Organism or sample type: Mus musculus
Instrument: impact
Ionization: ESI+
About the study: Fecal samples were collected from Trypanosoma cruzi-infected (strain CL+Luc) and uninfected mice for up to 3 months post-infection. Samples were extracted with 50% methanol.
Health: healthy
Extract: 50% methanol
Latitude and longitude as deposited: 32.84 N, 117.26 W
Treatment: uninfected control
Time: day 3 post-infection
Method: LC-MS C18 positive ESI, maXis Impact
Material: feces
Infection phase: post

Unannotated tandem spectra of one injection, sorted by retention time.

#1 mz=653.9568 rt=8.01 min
# dominant (>50%)
117.0948,175.1363
# major (15-50%)
87.0488,103.0423,108.0913,115.0784,147.0681,157.1290,205.1091,233.1755,255.1588,313.1951,361.1824,389.2469,420.2246,477.2685,535.3113,593.3543,620.4158,627.4223,651.3947
# minor (4-15%)
186.1323

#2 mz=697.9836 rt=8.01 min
# dominant (>50%)
694.4606,694.9641
# major (15-50%)
117.0952,175.1354,186.1262,233.1780,693.9756
# minor (4-15%)
103.0436,147.0700,157.1048,157.1256,158.0793,389.2555,447.2955,449.2375,507.2783,565.3224,623.3589,671.4425,681.4024,695.4233,695.4796

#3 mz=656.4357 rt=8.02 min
# dominant (>50%)
117.0950
# major (15-50%)
87.0495,99.0838,103.0436,115.0793,157.1071,175.1364,186.1285,233.1767,313.2005,361.1827,389.2537,419.2278,447.2945,477.2707,535.3110,593.3555,627.4100,627.9200,651.3957
# minor (4-15%)
331.2100,362.1886

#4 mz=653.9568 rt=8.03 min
# dominant (>50%)
117.0958,175.1360
# major (15-50%)
99.0854,103.0445,108.0895,147.0687,157.1075,157.1258,186.1292,233.1792,313.2009,361.1824,389.2538,419.2277,447.2916,477.2700,535.3140,593.3506,627.4193,650.9382,651.3931,652.3979

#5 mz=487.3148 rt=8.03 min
# dominant (>50%)
197.0845
# major (15-50%)
198.0870
# minor (4-15%)
93.0735,95.0904,107.0889,121.1050,123.1207,135.1222,151.0799,151.1184,154.0641,169.0905,181.0939,182.0555,183.0686,195.1043,203.1080,231.1036,235.1002,237.1139,275.1256,484.3811

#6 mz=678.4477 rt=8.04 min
# dominant (>50%)
117.0950,175.1361
# major (15-50%)
99.0838,157.1069,157.1253,186.1266,233.1764,313.2024,347.1744,389.2531,405.2077,463.2515,521.2958,563.3762,579.3418,580.3497,637.3778,649.4312,649.9357,675.4391
# minor (4-15%)
103.0425,163.1000

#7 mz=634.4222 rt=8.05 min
# dominant (>50%)
117.0945,175.1360
# major (15-50%)
87.0500,99.0849,103.0434,108.0895,115.0798,157.1059,157.1257,233.1760,313.2012,317.1612,375.1985,389.2495,433.2426,434.2462,447.2882,491.2840,549.3247,605.4081,605.9128,607.3643

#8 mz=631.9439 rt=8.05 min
# dominant (>50%)
117.0956
# major (15-50%)
87.0496,99.0842,103.0437,108.0906,161.0850,175.1377,186.1284,233.1790,313.2010,331.2080,375.2001,433.2425,447.2903,491.2825,505.3399,549.3215,550.3209,605.4159,605.9153,607.3708,629.4381

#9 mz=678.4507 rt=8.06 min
# dominant (>50%)
117.0963
# major (15-50%)
89.0637,99.0855,103.0422,115.0792,133.0905,157.1088,175.1381,186.1277,189.1171,291.2171,313.2181,371.2456,377.2169,389.2560,447.2880,463.2596,521.2908,579.3468,637.3744,649.9327,675.4481

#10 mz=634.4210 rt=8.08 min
# dominant (>50%)
103.0428,117.0951,161.0843,175.1351,233.1791,255.1587,375.2039,433.2431,491.2866,605.4131
# major (15-50%)
115.0770,157.1098,186.1319,313.2024,371.2395,389.2508,447.2932,607.3647,631.4082,631.4651,632.4188,632.4648

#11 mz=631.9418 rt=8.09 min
# dominant (>50%)
103.0431,117.0947,175.1358,628.4230
# major (15-50%)
81.0367,99.0844,115.0785,133.0911,157.1087,157.1281,233.1749,313.2034,375.2009,389.2535,433.2458,491.2812,549.3237,550.3275,605.4019,607.3643,628.9176,629.4020

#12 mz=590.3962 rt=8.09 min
# dominant (>50%)
554.3732,554.8765
# major (15-50%)
99.0867,117.0966,131.0741,175.1377,189.1146,343.1697,371.2458,411.3663,447.2949,554.8221,555.3820,587.4067
# minor (4-15%)
519.3111,555.8774

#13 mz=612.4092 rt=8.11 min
# dominant (>50%)
117.0601,117.0961,175.1383,233.1781,389.2197,563.3457,583.3971,583.8950
# major (15-50%)
99.0847,147.1233,176.1407,186.1073,234.1809,279.2273,313.1992,331.2129,445.2751,447.2628,487.3313,505.3026,584.3953

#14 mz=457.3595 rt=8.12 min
# dominant (>50%)
165.0945
# major (15-50%)
162.0253,166.0977
# minor (4-15%)
109.1067,137.1029,187.0778

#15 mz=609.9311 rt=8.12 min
# dominant (>50%)
117.0948,175.1350,583.3934
# major (15-50%)
87.0483,99.0837,115.0779,117.0596,157.1094,175.1024,186.1282,233.1802,279.2345,313.1925,331.2125,389.2131,447.2580,505.3047,547.6835,563.3441,583.8961,606.9155,607.0645

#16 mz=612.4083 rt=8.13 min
# dominant (>50%)
117.0963,175.1364,505.2975,583.3940
# major (15-50%)
87.0496,115.0797,117.0575,131.0734,186.1078,233.1789,279.2368,313.1647,313.1982,331.1771,331.2110,389.2235,389.2562,447.2599,506.3087,564.3342,583.8956,609.3447

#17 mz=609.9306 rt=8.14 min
# dominant (>50%)
117.0947,175.1341,233.1774,389.2137,447.2609,583.3984,583.8922,607.4190
# major (15-50%)
99.0876,108.0912,115.0801,117.0593,157.1279,186.1277,233.1372,313.2027,389.2522,505.2987,563.3417,584.3948,606.4266,608.3750

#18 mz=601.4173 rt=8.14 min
# dominant (>50%)
337.2072
# major (15-50%)
319.1992,325.2124,338.2106
# minor (4-15%)
117.0570,117.0965,175.1353,331.1712,341.1963,355.2209,389.2188,447.2556,505.3007,563.3452,599.4299
# trace (<4%)
87.0501,115.0792,313.2008,320.1935,356.2221,485.3676,564.3519

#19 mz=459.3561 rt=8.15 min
# dominant (>50%)
165.0947
# major (15-50%)
205.1267,457.3533
# minor (4-15%)
95.0911,107.0886,109.1061,123.1205,135.1221,137.1028,149.0966,163.1160,164.0873,166.0978,175.1145,177.0946,191.1095,199.1178,231.1425,413.3487,441.3356,444.3628,459.3527

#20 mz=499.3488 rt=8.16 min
# dominant (>50%)
497.3268,497.3621
# major (15-50%)
481.3295,483.3384,496.3163
# minor (4-15%)
482.3286

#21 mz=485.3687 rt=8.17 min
# dominant (>50%)
321.2793,483.3814
# major (15-50%)
322.2810,482.3690
# minor (4-15%)
187.0738,482.2601,483.2762
# trace (<4%)
107.0918,399.3302

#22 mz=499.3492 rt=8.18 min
# dominant (>50%)
497.3278,497.3633
# major (15-50%)
274.0709,481.3227
# minor (4-15%)
81.0775,117.0972,184.8908,467.2889,482.3373,483.3450,496.3485

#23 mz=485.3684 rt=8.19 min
# dominant (>50%)
483.3810
# minor (4-15%)
321.2767,482.3688
# trace (<4%)
399.3224

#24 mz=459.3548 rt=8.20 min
# dominant (>50%)
165.0948
# major (15-50%)
205.1246,235.0634,457.3512
# minor (4-15%)
95.0919,109.1034,133.1009,135.1200,149.1003,149.1336,153.1315,163.1158,166.0969,177.0946,179.1059,191.1083,219.0686,221.0455,413.3438,419.1151,428.2784,441.3313

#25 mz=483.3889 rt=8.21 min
# dominant (>50%)
481.3652
# major (15-50%)
321.2780,481.2581
# minor (4-15%)
165.0949,322.2832,331.2591,399.3285,400.3263,451.3548,453.3708,454.3790,465.3773,480.3158,480.3499
# trace (<4%)
187.0361,481.2013

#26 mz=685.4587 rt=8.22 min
# dominant (>50%)
117.0950,175.1362,651.3893
# major (15-50%)
99.0857,103.0438,108.0901,157.1093,157.1251,176.1401,186.1271,233.1763,313.2031,361.1805,389.2520,419.2278,447.2898,477.2643,505.3340,535.3092,593.3509,656.9401,683.4860

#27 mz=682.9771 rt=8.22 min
# dominant (>50%)
117.0943,175.1361
# major (15-50%)
87.0485,99.0848,103.0440,108.0887,115.0786,157.1100,186.1269,205.1062,233.1761,331.2116,361.1882,389.2554,419.2278,447.2943,477.2708,535.3087,593.3493,651.3889,656.9408,679.4595

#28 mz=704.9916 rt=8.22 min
# dominant (>50%)
117.0945,175.1364,701.4713
# major (15-50%)
103.0441,115.0797,157.1075,157.1243,163.1009,186.1291,191.0950,233.1772,291.2195,313.1995,331.2133,389.2502,405.2092,447.2970,521.2972,637.3715,695.4249,701.4197,701.9749

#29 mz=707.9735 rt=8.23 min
# dominant (>50%)
117.0952,175.1371,389.2510
# major (15-50%)
87.0501,99.0856,103.0424,115.0787,131.0722,157.1059,157.1253,186.1281,233.1781,255.1604,313.2048,405.2063,447.2971,463.2527,521.2911,579.3359,637.3785,695.4196,706.4564

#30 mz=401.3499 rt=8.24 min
# dominant (>50%)
97.0688,109.0688
# major (15-50%)
123.0828,383.3316
# minor (4-15%)
95.0893,107.0888,109.1048,110.0718,121.1040,123.1190,133.1052,135.1198,145.1049,147.1198,149.1358,161.1355,175.1515,177.1308,271.2057,299.2395,365.3214,384.3333

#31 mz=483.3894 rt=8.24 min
# dominant (>50%)
481.3645
# major (15-50%)
321.2774,453.3709
# minor (4-15%)
165.0876,187.0415,223.0680,322.2755,395.3036,399.3235,480.3150,481.2605

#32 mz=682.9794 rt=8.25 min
# dominant (>50%)
117.0941,679.4542
# major (15-50%)
99.0845,103.0429,115.0789,147.0691,157.1068,157.1256,175.1357,186.1279,205.1100,233.1766,313.1970,389.2468,419.2244,447.2920,477.2645,535.3086,593.3511,651.3880,656.4444,679.9614

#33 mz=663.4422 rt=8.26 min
# dominant (>50%)
103.0432,117.0946,175.1347,375.1989,389.2568,433.2398,447.2910,491.2799,661.4619
# major (15-50%)
99.0843,115.0788,157.1059,186.1261,233.1763,313.2016,331.2110,371.2414,549.3233,563.3794,607.3611,634.4286,634.9301

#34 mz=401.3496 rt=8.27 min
# dominant (>50%)
97.0693,109.0687
# major (15-50%)
123.0845,383.3317
# minor (4-15%)
81.0749,95.0901,107.0893,109.1051,110.0720,121.1046,123.1208,133.1049,135.1209,145.1047,147.1202,149.1358,159.1202,161.1364,163.1158,177.1314,299.2390,365.3212

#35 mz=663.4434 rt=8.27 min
# dominant (>50%)
103.0427,117.0942,175.1371,549.3194,607.3740
# major (15-50%)
87.0480,115.0790,157.1068,161.0841,233.1812,291.2167,331.2094,371.2483,375.2005,389.2543,433.2381,434.2477,447.2915,491.2866,634.4338,638.5060,661.4620

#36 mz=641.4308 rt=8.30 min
# dominant (>50%)
117.0948,175.1361,233.1774,389.2520,447.2556,612.4168,612.9226
# major (15-50%)
87.0519,99.0863,117.0570,157.1056,313.2017,389.2112,447.2929,448.2722,503.3183,505.3031,563.3479,581.7139,619.3768,621.3817,639.4215

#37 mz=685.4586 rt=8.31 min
# dominant (>50%)
117.0956,131.0733,175.1373,186.1256,505.3394
# major (15-50%)
116.0744,118.0977,133.0890,221.1437,331.2120,389.2521,477.2644,593.3478,656.4460,683.4478,683.4944

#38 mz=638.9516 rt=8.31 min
# dominant (>50%)
117.0942,175.1360,389.2196
# major (15-50%)
81.0370,99.0865,115.0785,117.0616,157.1276,186.1265,233.1813,313.1976,389.2565,447.2584,505.2989,505.3429,563.3440,612.4086,612.9189,621.3834,635.4236,636.0668,636.4835

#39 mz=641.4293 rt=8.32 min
# dominant (>50%)
99.0842,117.0574,117.0939,175.1376,186.1274,389.2172,389.2493,447.2620,505.3015,563.3410,612.4145,612.9191,621.3804
# major (15-50%)
87.0495,115.0793,133.0916,157.1090,233.1788,255.1591,313.2021,447.2962,613.4196

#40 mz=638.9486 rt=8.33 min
# dominant (>50%)
117.0949,175.1363
# major (15-50%)
108.0893,115.0787,117.0570,157.1240,186.1276,233.1762,313.1989,331.2141,389.2159,389.2503,447.2621,505.3006,563.3705,612.4204,612.9174,621.3837,635.4309,635.7321,635.9399,636.4813

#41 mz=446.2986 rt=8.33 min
# dominant (>50%)
221.0477
# major (15-50%)
165.0951,414.2659,446.2950
# minor (4-15%)
205.0532,222.0523,415.2665
# trace (<4%)
124.0789,178.0303,205.1282,246.0799,250.2547,294.2839

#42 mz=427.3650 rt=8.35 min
# dominant (>50%)
165.0940
# major (15-50%)
205.1250
# minor (4-15%)
137.0989,149.0991,163.1159,166.0985,175.1125,177.0946,191.1096,192.1116,203.1091,219.1416
# trace (<4%)
69.0757,177.1341,203.1444,231.1425

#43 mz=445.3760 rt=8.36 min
# dominant (>50%)
165.0947,221.0472
# major (15-50%)
149.1002,177.0947,191.1096,205.1264,414.2669
# minor (4-15%)
83.0900,109.0689,109.1066,137.1382,163.1166,166.0990,175.1157,203.1083,205.0515,219.1399,222.0497,231.1416,233.1565,294.2795,427.3631

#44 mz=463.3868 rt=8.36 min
# dominant (>50%)
165.0949
# major (15-50%)
205.1262,427.3593
# minor (4-15%)
149.1006,163.1151,166.0977,177.0946,191.1096,203.1087,219.1407,231.1414,233.1551,428.3634
# trace (<4%)
83.0895,175.1150,217.1229,345.2811

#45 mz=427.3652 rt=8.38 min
# dominant (>50%)
165.0950
# major (15-50%)
191.1107
# minor (4-15%)
135.0851,137.0991,149.0996,163.1145,166.0993,175.1157,177.0950,189.0987,203.1094,205.1243,219.1409,427.3613
# trace (<4%)
95.0926,173.1381,206.1293,231.1445

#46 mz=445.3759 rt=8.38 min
# dominant (>50%)
165.0947,221.0473
# major (15-50%)
149.0993,191.1104,203.1087,205.1261,414.2632
# minor (4-15%)
95.0886,150.1050,151.0791,163.1153,166.0978,175.1109,177.0949,189.0949,205.0475,219.1412,221.0838,222.0515,231.1409,275.2014,427.3550

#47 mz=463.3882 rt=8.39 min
# dominant (>50%)
165.0948
# major (15-50%)
166.0978,205.1252,427.3577
# minor (4-15%)
83.0929,149.0993,163.1171,175.1171,177.0928,187.1158,191.1087,203.1094,206.1310,217.1226,219.1398,231.1423,233.1547,345.2850,399.3322,428.3635
# trace (<4%)
109.1069,137.1005

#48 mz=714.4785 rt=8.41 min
# dominant (>50%)
117.0948,175.1366
# major (15-50%)
99.0854,103.0428,115.0800,157.1061,186.1276,205.1092,233.1780,331.2131,361.1857,371.2450,389.2506,419.2246,447.2975,477.2654,505.3392,535.3095,593.3495,651.3955,652.3969,709.4318

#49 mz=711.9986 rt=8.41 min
# dominant (>50%)
117.0960,175.1365
# major (15-50%)
99.0857,103.0437,108.0892,157.1101,157.1246,186.1267,233.1786,313.2015,331.2137,361.1880,389.2526,419.2292,447.2940,477.2665,505.3354,535.3145,593.3514,651.3911,708.4722,709.4359

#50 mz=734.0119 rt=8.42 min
# dominant (>50%)
117.0948,175.1361,730.4923
# major (15-50%)
87.0491,99.0842,103.0421,108.0903,115.0791,157.1261,191.0957,233.1759,313.2014,447.2975,463.2552,505.3317,521.2943,579.3383,695.4139,696.4307,729.9837,730.9962,731.4850

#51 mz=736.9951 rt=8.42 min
# dominant (>50%)
117.0952,175.1367
# major (15-50%)
87.0487,99.0850,115.0799,157.1077,157.1259,186.1289,233.1767,347.1684,389.2506,405.2119,447.2928,463.2508,505.3362,521.2971,579.3388,637.3748,695.4256,735.4760
# minor (4-15%)
108.0882,506.3427

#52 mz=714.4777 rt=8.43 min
# dominant (>50%)
117.0955,389.2516
# major (15-50%)
99.0853,103.0429,115.0793,157.1062,157.1273,175.1338,205.1109,233.1774,313.2015,331.2105,371.2419,419.2247,447.2924,477.2653,535.3079,593.3508,651.3939,685.4594,709.4390,710.4387

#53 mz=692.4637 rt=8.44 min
# dominant (>50%)
103.0427,117.0953,175.1363,233.1788,389.2538,433.2384,665.4122
# major (15-50%)
87.0487,99.0846,157.1058,157.1249,186.1290,331.2119,375.2047,390.2534,447.2976,491.2857,549.3251,607.3683,608.3816,663.4423,666.4133

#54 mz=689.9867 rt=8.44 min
# dominant (>50%)
117.0955,175.1356,233.1769
# major (15-50%)
99.0851,103.0427,108.0893,115.0793,157.1065,157.1240,161.0838,186.1279,331.2115,375.2085,389.2526,433.2404,447.2954,491.2832,505.3354,549.3209,607.3679,665.4058,686.4618

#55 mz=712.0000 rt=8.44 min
# dominant (>50%)
117.0951,175.1371,708.4785,709.1267,709.4425
# major (15-50%)
99.0846,103.0423,147.0674,157.1075,157.1252,233.1767,389.2507,419.2275,477.2719,505.3341,535.3076,593.3516,651.3906,685.4697,708.7867,708.9817,709.7938

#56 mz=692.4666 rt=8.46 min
# dominant (>50%)
103.0429,117.0959,175.1355,375.1988,389.2551,607.3680
# major (15-50%)
87.0488,99.0845,115.0794,157.1082,157.1261,186.1267,233.1764,313.2009,331.2113,433.2414,447.2914,491.2876,549.3220,663.4566,665.4139,689.4377

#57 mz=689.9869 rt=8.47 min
# dominant (>50%)
103.0431,117.0952,175.1350,375.1998
# major (15-50%)
81.0354,99.0845,115.0791,157.1121,157.1215,233.1757,331.2115,371.2439,389.2495,433.2401,447.2926,491.2848,505.3348,549.3270,663.9557,665.4081,686.4636,686.9709

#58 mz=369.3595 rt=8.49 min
# dominant (>50%)
95.0903,107.0889,109.1047,121.1054,133.1042,135.1203,147.1209,149.1364,161.1362,163.1528,175.1514,189.1674,201.1664,203.1846
# major (15-50%)
81.0756,93.0740,105.0747,119.0898,123.1192,137.1374,215.1821,229.1988

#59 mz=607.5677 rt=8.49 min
# dominant (>50%)
369.3539
# major (15-50%)
370.3572
# minor (4-15%)
95.0900,109.1050,121.1052,123.1208,135.1207,137.1358,149.1358,161.1361,163.1512,175.1521,179.1819,189.1672,191.1817,203.1824,205.1982,217.1976,243.2133,257.2281,259.2441,285.2598

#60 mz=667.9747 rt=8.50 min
# dominant (>50%)
117.0947,157.1259,175.1358,389.2167,447.2599,641.4404,664.7631,665.0994,665.4396
# major (15-50%)
81.0366,87.0489,99.0855,117.0589,157.1068,233.1765,255.1597,331.1932,505.3008,563.3436,621.3837,641.9367,664.4458

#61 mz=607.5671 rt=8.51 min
# dominant (>50%)
369.3531
# major (15-50%)
149.1363,370.3565
# minor (4-15%)
81.0757,95.0904,109.1055,123.1197,135.1202,161.1351,163.1520,175.1507,179.1819,189.1672,191.1828,203.1832,205.1981,215.1809,217.1975,243.2128,257.2303,259.2447,285.2609

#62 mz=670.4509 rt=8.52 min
# dominant (>50%)
117.0580,117.0940,175.1356,389.2252,389.2479,447.2618,447.2907,505.2967,563.3376
# major (15-50%)
99.0846,115.0792,157.1074,215.1490,233.1774,313.2007,371.2387,505.3349,621.3815,622.3896,641.4423,641.9407,642.4333

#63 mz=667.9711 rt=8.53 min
# dominant (>50%)
664.7625,665.0951,665.4369
# major (15-50%)
99.0839,117.0592,117.0956,157.1075,157.1265,175.1349,233.1772,331.2141,389.2153,389.2536,447.2570,447.2947,563.3396,621.3805,641.4412,664.4464,665.7694
# minor (4-15%)
505.3087,641.9399
